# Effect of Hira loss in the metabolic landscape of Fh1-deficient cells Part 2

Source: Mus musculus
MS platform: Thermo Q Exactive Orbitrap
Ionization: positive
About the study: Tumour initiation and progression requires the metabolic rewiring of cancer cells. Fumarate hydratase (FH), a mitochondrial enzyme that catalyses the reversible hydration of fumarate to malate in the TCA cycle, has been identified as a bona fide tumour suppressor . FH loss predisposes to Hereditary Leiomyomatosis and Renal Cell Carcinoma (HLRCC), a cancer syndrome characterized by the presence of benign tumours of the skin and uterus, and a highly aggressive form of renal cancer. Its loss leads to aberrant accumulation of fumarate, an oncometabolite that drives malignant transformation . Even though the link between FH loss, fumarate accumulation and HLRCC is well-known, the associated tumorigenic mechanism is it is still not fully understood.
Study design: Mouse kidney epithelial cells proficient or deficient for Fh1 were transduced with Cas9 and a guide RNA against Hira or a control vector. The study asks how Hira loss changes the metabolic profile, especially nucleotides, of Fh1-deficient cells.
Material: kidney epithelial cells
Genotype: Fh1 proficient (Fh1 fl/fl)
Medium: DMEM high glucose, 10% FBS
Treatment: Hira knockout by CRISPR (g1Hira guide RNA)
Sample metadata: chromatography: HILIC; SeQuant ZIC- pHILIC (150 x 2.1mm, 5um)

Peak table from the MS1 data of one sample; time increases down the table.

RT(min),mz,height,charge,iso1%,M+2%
17.94,594.802,1.8e5,-,-,-
17.94,142.967,1.7e5,-,-,-
17.94,678.815,1.5e5,-,-,-
17.94,865.287,1.1e5,-,-,-
17.94,728.322,9.6e4,-,-,-
17.96,782.775,7.7e5,1,13,-
17.96,864.784,5.6e5,-,-,-
17.96,811.803,5.5e5,-,-,-
17.96,742.757,4.7e5,-,-,-
17.96,698.766,3.4e5,-,-,-
17.96,581.838,3.2e5,-,-,-
17.96,541.821,3.0e5,-,-,-
17.96,230.144,2.3e5,-,-,-
17.96,645.811,2.0e5,-,-,-
17.96,729.793,1.8e5,-,-,-
17.96,644.340,1.8e5,-,-,-
17.96,356.913,1.6e5,-,-,-
17.96,801.314,1.5e5,-,-,-
17.96,292.920,1.2e5,-,-,-
17.98,354.895,1.1e6,-,-,-
17.98,727.821,8.5e5,-,-,-
17.98,612.838,5.5e5,-,-,-
17.98,128.936,5.1e5,-,-,-
17.98,128.941,4.1e5,-,-,-
17.98,791.794,3.3e5,-,-,-
17.98,102.974,3.3e5,-,-,-
17.98,274.923,2.3e5,-,-,-
17.98,687.803,2.1e5,-,-,-
17.98,234.898,1.9e5,-,-,-
17.98,554.815,1.7e5,-,-,-
17.98,248.931,1.7e5,-,-,-
17.98,813.777,1.6e5,-,-,-
17.98,854.294,1.0e5,-,-,-
18.00,128.947,1.1e6,-,-,-
18.00,128.994,7.0e5,-,-,-
18.00,350.987,5.8e5,-,-,-
18.00,166.975,4.8e5,-,-,-
18.00,274.895,4.5e5,-,-,-
18.00,168.939,3.6e5,-,-,-
18.00,171.099,3.0e5,-,-,-
18.00,677.814,2.3e5,-,-,-
18.00,104.008,2.2e5,-,-,-
18.00,718.802,1.8e5,-,-,-
18.00,747.829,1.8e5,-,-,-
18.00,234.956,1.6e5,-,-,-
18.00,235.019,1.3e5,-,-,-
18.02,112.112,5.0e5,-,-,-
18.02,352.984,2.1e5,-,-,-
18.02,488.842,1.6e5,-,-,-
18.04,128.967,5.6e5,-,-,-
18.04,128.995,3.2e5,-,-,-
18.04,128.973,2.9e5,-,-,-
18.04,173.078,1.7e5,-,-,-
18.04,213.036,1.3e5,-,-,-
18.04,201.110,1.1e5,-,-,-
18.06,84.911,1.7e5,-,-,-
18.06,243.120,1.4e5,-,-,-
18.10,128.949,6.1e5,-,-,-
18.10,480.857,4.9e5,-,-,-
18.10,462.820,4.7e5,-,-,-
18.10,440.838,4.1e5,-,-,-
18.10,564.839,3.6e5,-,-,-
18.10,542.857,3.6e5,-,-,-
18.10,502.839,3.4e5,-,-,-
18.10,228.007,3.2e5,-,-,-
18.10,586.821,2.6e5,-,-,-
18.10,648.821,2.4e5,-,-,-
18.10,670.803,2.1e5,-,-,-
18.10,568.784,1.9e5,-,-,-
18.10,732.803,1.7e5,-,-,-
18.10,502.813,1.7e5,-,-,-
18.10,692.785,1.7e5,-,-,-
18.10,524.821,1.6e5,-,-,-
18.10,626.839,1.5e5,-,-,-
18.10,130.142,1.3e5,-,-,-
18.10,754.785,1.3e5,-,-,-
18.10,608.802,1.3e5,-,-,-
18.10,374.867,1.2e5,-,-,-
18.10,546.802,1.1e5,-,-,-
18.10,710.821,1.1e5,-,-,-
18.13,114.091,1.1e6,-,-,-
18.13,312.892,9.4e5,-,-,-
18.13,396.848,7.0e5,-,-,-
18.13,268.902,6.6e5,-,-,-
18.13,418.856,6.3e5,-,-,-
18.13,224.912,5.5e5,-,-,-
18.13,396.874,5.2e5,-,-,-
18.13,292.882,1.9e5,-,-,-
18.13,336.872,1.5e5,-,-,-
18.13,330.876,1.5e5,-,-,-
18.15,98.984,6.9e5,-,-,-
18.15,372.830,5.3e5,-,-,-
18.15,228.910,4.6e5,-,-,-
18.15,186.918,4.2e5,-,-,-
18.15,434.830,2.6e5,-,-,-
18.15,496.830,2.6e5,-,-,-
18.15,412.822,2.6e5,-,-,-
18.15,580.812,2.4e5,-,-,-
18.15,558.831,2.2e5,-,-,-
18.15,478.794,2.0e5,-,-,-
18.15,456.812,1.7e5,-,-,-
18.15,518.812,1.7e5,-,-,-
18.17,350.848,8.8e5,-,-,-
18.17,328.866,5.8e5,-,-,-
18.17,412.848,3.6e5,-,-,-
18.17,284.876,3.1e5,-,-,-
18.17,80.954,2.4e5,-,-,-
18.17,428.796,1.9e5,-,-,-
18.17,308.856,1.9e5,-,-,-
18.17,450.804,1.9e5,-,-,-
18.17,596.787,1.7e5,-,-,-
18.17,472.786,1.4e5,-,-,-
18.17,240.886,1.3e5,-,-,-
18.17,352.846,1.3e5,-,-,-
18.17,180.904,1.2e5,-,-,-
18.19,322.832,9.3e5,-,-,-
18.19,366.822,5.9e5,-,-,-
18.19,202.892,5.4e5,-,-,-
18.19,388.804,3.9e5,-,-,-
18.19,244.884,3.8e5,-,-,-
18.19,428.822,3.2e5,-,-,-
18.19,574.805,2.5e5,-,-,-
18.19,512.805,2.2e5,-,-,-
18.19,324.830,1.8e5,-,-,-
18.19,612.761,1.5e5,-,-,-
18.19,444.771,1.4e5,-,-,-
18.19,368.820,1.2e5,-,-,-
18.19,300.850,1.1e5,-,-,-
18.19,696.743,1.0e5,-,-,-
18.21,344.840,5.2e5,-,-,-
18.21,404.777,2.2e5,-,-,-
18.21,590.779,1.9e5,-,-,-
18.21,528.779,1.8e5,-,-,-
18.21,466.778,1.7e5,-,-,-
18.21,346.838,1.3e5,-,-,-
18.21,164.898,1.2e5,-,-,-
18.21,384.794,1.2e5,-,-,-
18.21,122.945,1.1e5,-,-,-
18.23,260.857,7.1e5,-,-,-
18.23,300.811,5.6e5,-,-,-
18.23,338.806,5.4e5,-,-,-
18.23,382.796,5.1e5,-,-,-
18.23,218.866,5.0e5,-,-,-
18.23,444.796,3.2e5,-,-,-
18.23,245.115,2.9e5,-,-,-
18.23,398.770,2.9e5,-,-,-
18.23,354.780,2.4e5,-,-,-
18.23,262.856,1.6e5,-,-,-
18.23,420.751,1.6e5,-,-,-
18.23,340.804,1.4e5,-,-,-
18.23,338.832,1.4e5,-,-,-
18.23,322.858,1.3e5,-,-,-
18.23,476.744,1.2e5,-,-,-
18.23,446.794,1.0e5,-,-,-
18.25,232.842,6.7e5,-,-,-
18.25,325.177,6.3e5,1,17,-
18.25,364.964,5.4e5,-,-,-
18.25,276.831,5.4e5,-,-,-
18.25,360.814,4.8e5,-,-,-
18.25,376.788,3.2e5,-,-,-
18.25,138.919,2.8e5,-,-,-
18.25,460.770,2.6e5,-,-,-
18.25,368.958,1.9e5,-,-,-
18.25,234.840,1.9e5,-,-,-
18.25,606.752,1.9e5,-,-,-
18.25,628.734,1.5e5,-,-,-
18.25,278.829,1.5e5,-,-,-
18.25,622.726,1.3e5,-,-,-
18.25,482.752,1.3e5,-,-,-
18.25,560.726,1.2e5,-,-,-
18.25,400.768,1.1e5,-,-,-
18.25,728.690,9.9e4,-,-,-
18.25,289.141,9.5e4,-,-,-
18.27,96.928,8.8e5,-,-,-
18.27,243.981,6.2e5,-,-,-
18.27,366.961,5.8e5,-,-,-
18.27,251.054,5.2e5,1,8,12
18.27,314.787,5.1e5,-,-,-
18.27,232.040,3.9e5,-,-,-
18.27,180.871,2.3e5,-,-,-
18.27,316.785,1.9e5,-,-,-
18.27,231.099,1.7e5,-,-,-
18.27,544.752,1.5e5,-,-,-
18.27,644.708,1.5e5,-,-,-
18.27,362.812,1.1e5,-,-,-
18.27,378.785,1.0e5,-,-,-
18.27,414.743,9.8e4,-,-,-
18.27,660.682,9.7e4,-,-,-
18.29,203.223,3.9e5,-,-,-
18.29,666.690,1.0e5,-,-,-
18.34,198.923,2.7e5,-,-,-
18.36,252.049,5.6e5,1,11,-
18.36,277.095,3.7e5,-,-,-
18.36,421.173,2.3e5,1,19,-
18.36,288.007,1.2e5,-,-,-
18.38,147.162,1.5e5,-,-,-
18.38,245.979,9.9e4,-,-,-
18.40,290.884,9.5e5,-,-,-
18.40,306.858,4.7e5,-,-,-
18.40,350.848,2.9e5,-,-,-
